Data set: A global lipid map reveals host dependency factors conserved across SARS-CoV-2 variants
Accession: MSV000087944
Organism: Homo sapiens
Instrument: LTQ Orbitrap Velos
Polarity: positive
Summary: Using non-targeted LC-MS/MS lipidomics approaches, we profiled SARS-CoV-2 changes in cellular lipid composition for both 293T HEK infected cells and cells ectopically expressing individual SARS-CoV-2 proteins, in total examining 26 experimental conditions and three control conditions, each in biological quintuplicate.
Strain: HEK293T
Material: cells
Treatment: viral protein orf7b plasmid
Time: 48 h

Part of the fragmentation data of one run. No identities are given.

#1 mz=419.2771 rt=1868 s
268.9658[100] 255.0057[49] 337.1556[21] 401.3894[19] 275.1196[16] 148.9954[16] 359.1728[13] 361.2412[12] 293.3089[10] 336.3541[10] 351.1124[7] 356.2806[6] 302.9081[6] 301.2849[5] 254.2090[4] 307.3467[3] 84.9396[3] 313.1168[3]

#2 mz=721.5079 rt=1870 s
397.4557[100] 639.2415[92] 661.5225[53] 703.6510[50] 581.1693[43] 636.6213[41] 663.5618[39] 340.3394[38] 575.5404[31] 704.4748[30] 521.6840[25] 651.2517[23] 184.0949[21] 573.7257[20] 553.2734[17] 562.5046[17] 415.4231[17] 364.6768[16]

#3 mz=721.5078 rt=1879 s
639.4175[100] 653.3005[79] 703.5681[77] 661.5593[58] 437.2990[39] 663.6618[33] 636.4601[31] 397.3801[30] 526.3816[23] 623.5767[19] 662.8210[19] 619.6309[18] 684.3424[18] 698.4671[18] 575.7549[17] 632.6803[15] 184.0111[14] 578.1232[14]

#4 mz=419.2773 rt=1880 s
269.0382[100] 254.9978[85] 275.1235[23] 401.4312[22] 149.0911[17] 337.3143[16] 301.3295[15] 359.2201[14] 293.2466[12] 361.2431[12] 351.0354[6] 123.1025[5] 187.0137[5] 297.3431[5] 344.3008[4] 303.0280[4] 173.1721[4] 273.2601[4]

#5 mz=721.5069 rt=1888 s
639.1584[100] 661.7279[94] 663.5004[85] 652.9141[53] 184.1135[44] 703.8452[40] 636.3897[38] 415.0747[33] 661.0478[31] 580.9655[29] 685.6595[27] 469.5028[27] 557.2607[26] 597.4751[26] 702.9322[26] 649.5654[25] 704.5596[24] 397.1250[19]

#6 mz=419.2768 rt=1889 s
269.0709[100] 255.0129[80] 337.2695[28] 401.4877[21] 361.2613[19] 359.3177[17] 149.0473[15] 301.2942[12] 351.0545[10] 293.2480[10] 275.1992[8] 268.1272[8] 331.3463[7] 85.1001[6] 334.1289[4] 244.8546[4] 345.2775[4] 197.0891[4]

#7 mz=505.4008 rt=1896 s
447.2252[100] 445.4756[96] 487.4898[81] 423.3289[69] 437.2830[45] 424.2614[43] 369.0750[39] 389.0630[33] 403.3619[28] 488.5740[22] 496.8145[22] 267.2728[22] 387.3224[22] 219.0930[20] 371.0966[20] 422.7086[20] 417.3192[17] 378.2188[16]

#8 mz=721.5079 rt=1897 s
639.4470[100] 661.4484[61] 663.3368[47] 703.3237[44] 184.0816[35] 397.3437[34] 653.4230[32] 581.3486[28] 571.3040[24] 703.9720[21] 556.9101[21] 637.6430[20] 636.2404[19] 577.6663[18] 464.2993[16] 366.3309[15] 673.5441[15] 437.2417[14]

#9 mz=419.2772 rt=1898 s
268.9879[100] 254.9127[72] 337.2440[24] 401.4247[23] 361.2449[17] 127.1605[15] 149.0601[13] 359.0160[12] 293.1895[11] 351.1492[10] 268.1316[7] 85.0620[6] 275.1550[6] 402.3289[5] 245.1585[5] 400.3346[4] 172.1264[3] 343.3693[3]

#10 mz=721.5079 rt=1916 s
639.1098[100] 661.3322[78] 663.6469[58] 437.3409[56] 397.3671[42] 639.8499[36] 635.4692[33] 636.4766[33] 702.7844[32] 184.1443[32] 581.4982[27] 703.6176[26] 441.3276[25] 704.3846[24] 366.4453[23] 185.0487[23] 343.2401[22] 585.0744[22]

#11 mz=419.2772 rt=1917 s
268.9639[100] 254.9071[78] 337.0766[23] 127.1258[21] 149.0219[21] 336.3768[13] 293.1935[12] 275.0603[11] 358.9584[10] 401.4871[8] 361.1176[7] 363.3683[6] 402.3044[6] 302.9179[5] 375.3070[5] 351.0252[5] 400.3659[4] 337.7425[4]

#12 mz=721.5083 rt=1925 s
639.2659[100] 653.2835[75] 661.4462[58] 663.5079[57] 703.6849[41] 571.3010[35] 557.1211[33] 465.2079[26] 581.1776[26] 437.1846[24] 365.4202[22] 625.5316[22] 443.0875[21] 525.1829[17] 309.2126[17] 425.0945[17] 397.3821[16] 593.1212[16]

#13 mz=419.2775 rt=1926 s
269.0384[100] 254.9705[88] 401.2391[22] 149.0501[18] 275.1668[18] 337.2587[16] 359.2017[15] 351.1512[11] 127.1575[11] 361.1013[10] 293.1912[10] 268.2361[7] 378.2243[7] 363.2290[6] 358.3860[4] 301.0162[4] 186.9884[4] 274.1599[4]

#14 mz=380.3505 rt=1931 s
322.2614[100] 323.2031[53] 319.9016[51] 321.0960[26] 292.2602[25] 150.9159[24] 337.2093[24] 327.3270[23] 203.2494[22] 344.3672[19] 298.2379[19] 99.0508[19] 290.8605[19] 253.2152[16] 185.2003[16] 303.2809[16] 244.9929[15] 222.2673[14]

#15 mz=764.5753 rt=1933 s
746.6970[100] 682.2104[40] 706.6259[32] 745.6899[25] 747.6609[18] 707.4684[16] 683.2485[15] 696.3056[14] 623.8632[14] 615.0195[13] 704.6407[13] 663.4244[13] 674.6826[10] 679.2906[9] 705.4163[9] 718.2322[9] 507.4990[8] 606.8469[8]

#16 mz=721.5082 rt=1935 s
639.1697[100] 663.5312[66] 653.1971[61] 661.5292[37] 704.3208[37] 571.3189[35] 437.3556[34] 397.2371[29] 636.6620[27] 675.1121[25] 557.1126[23] 703.6248[22] 650.4742[21] 702.7780[20] 605.7829[16] 451.3873[16] 539.8383[15] 443.3740[15]

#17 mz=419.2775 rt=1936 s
269.0056[100] 255.0885[55] 337.2485[20] 361.2143[19] 401.4704[17] 351.0555[15] 293.3312[15] 358.7662[12] 275.2298[10] 149.1092[7] 378.2742[7] 303.2465[4] 383.4465[4] 363.4325[3] 287.6876[3] 187.0421[3] 123.0069[3] 195.1772[3]

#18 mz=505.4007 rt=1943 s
445.3407[100] 423.1567[97] 487.3192[75] 447.2625[57] 488.4808[53] 448.1723[30] 436.8321[29] 255.0883[27] 496.3888[20] 497.2384[19] 365.0841[17] 340.9633[17] 439.1123[15] 469.2774[15] 489.1275[14] 470.5182[14] 355.0107[14] 424.1123[14]

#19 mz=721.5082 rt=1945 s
639.2056[100] 653.2684[71] 397.3708[46] 703.6998[39] 663.4926[34] 702.8247[31] 540.0984[31] 557.1309[29] 581.7864[28] 579.5483[28] 605.2357[23] 623.7509[23] 636.3887[20] 311.3177[19] 365.4221[19] 437.2998[18] 619.7547[18] 637.9041[17]

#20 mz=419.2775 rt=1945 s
269.0557[100] 255.0621[76] 336.9601[34] 127.1411[15] 358.7841[12] 275.0375[11] 293.2519[11] 351.1172[9] 301.2143[8] 149.0941[8] 361.3189[7] 303.2923[5] 221.1566[4] 331.3865[4] 261.2377[4] 378.3787[3] 302.0414[3] 335.2973[3]

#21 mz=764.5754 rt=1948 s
746.6306[100] 745.8997[45] 683.2309[30] 747.5715[27] 682.0189[20] 706.6439[17] 705.4371[17] 678.8553[16] 695.3796[15] 720.5057[15] 696.3136[13] 613.8883[11] 614.9187[11] 601.0204[10] 663.1730[10] 527.8242[10] 493.3680[10] 425.2029[10]

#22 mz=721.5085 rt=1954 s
397.3317[100] 661.3904[75] 639.2338[60] 703.6870[57] 465.3233[47] 571.1725[37] 499.3082[37] 663.5411[36] 601.4614[34] 636.4011[27] 702.6210[25] 597.4813[23] 653.2654[21] 173.1062[18] 691.6485[18] 704.7539[17] 585.0864[15] 675.2033[14]

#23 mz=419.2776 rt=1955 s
269.0106[100] 254.9663[63] 337.0353[30] 275.1025[17] 351.1382[17] 401.3717[16] 127.0896[14] 149.0462[12] 378.3176[9] 293.1522[8] 301.2529[8] 400.4700[8] 359.1374[7] 361.2141[5] 247.1411[4] 348.4115[4] 261.1204[3] 274.3071[2]

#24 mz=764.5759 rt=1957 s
746.6978[100] 682.1947[28] 704.3118[28] 745.6985[26] 706.4209[26] 628.3221[16] 696.3071[15] 663.5974[14] 600.1948[13] 681.4136[12] 721.0555[11] 729.4407[10] 705.2574[9] 679.6642[9] 291.2308[9] 622.5098[8] 623.6448[8] 733.4141[8]

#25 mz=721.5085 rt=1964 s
639.2159[100] 663.5382[54] 581.3253[47] 397.3353[45] 623.5820[40] 703.6500[39] 661.6567[37] 660.9872[36] 571.2515[36] 636.3583[34] 702.9089[34] 662.8221[28] 479.3522[26] 675.3179[20] 653.1664[20] 421.3053[19] 437.2217[19] 638.5720[19]

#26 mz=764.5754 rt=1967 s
746.7452[100] 746.0238[51] 682.1429[39] 663.5878[25] 706.4604[24] 697.2274[23] 696.2580[23] 683.2118[20] 679.2908[17] 734.1953[14] 493.7087[13] 735.9213[13] 747.6741[13] 704.2074[12] 629.0159[11] 491.4721[10] 521.3805[10] 606.4519[9]

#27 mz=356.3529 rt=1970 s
338.3354[100] 288.9250[15] 271.1522[12] 210.0281[11] 339.4102[10] 296.1752[9] 315.3874[8] 106.0532[7] 314.2134[6] 257.2450[6] 284.7358[5] 312.2514[4] 108.0616[3] 136.9419[3] 299.9391[3] 254.2549[2] 275.0442[2] 246.1250[2]

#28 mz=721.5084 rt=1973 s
661.3931[100] 703.7313[69] 397.3495[69] 639.3240[67] 653.1990[55] 663.3988[54] 533.6776[39] 597.5838[37] 540.5718[36] 579.0126[32] 437.2687[28] 479.3097[28] 638.1972[27] 467.3436[26] 675.5353[25] 483.2672[25] 636.3271[24] 576.4915[23]

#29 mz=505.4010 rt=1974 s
487.3962[100] 437.1378[92] 445.2897[76] 447.1961[63] 423.0100[60] 240.9871[35] 420.8600[32] 369.1199[32] 488.2727[30] 459.2109[25] 341.2187[25] 497.0963[24] 444.3958[23] 354.8001[22] 438.1168[21] 379.2862[18] 390.0953[16] 469.3315[16]

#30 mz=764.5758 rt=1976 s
746.6567[100] 746.0107[28] 623.6575[27] 663.4930[25] 706.4932[24] 683.3532[17] 696.2920[16] 705.3475[16] 721.6163[16] 682.3865[14] 723.9142[14] 620.5657[13] 624.6966[12] 747.5881[12] 628.4153[11] 507.5656[10] 704.5740[10] 707.2408[9]
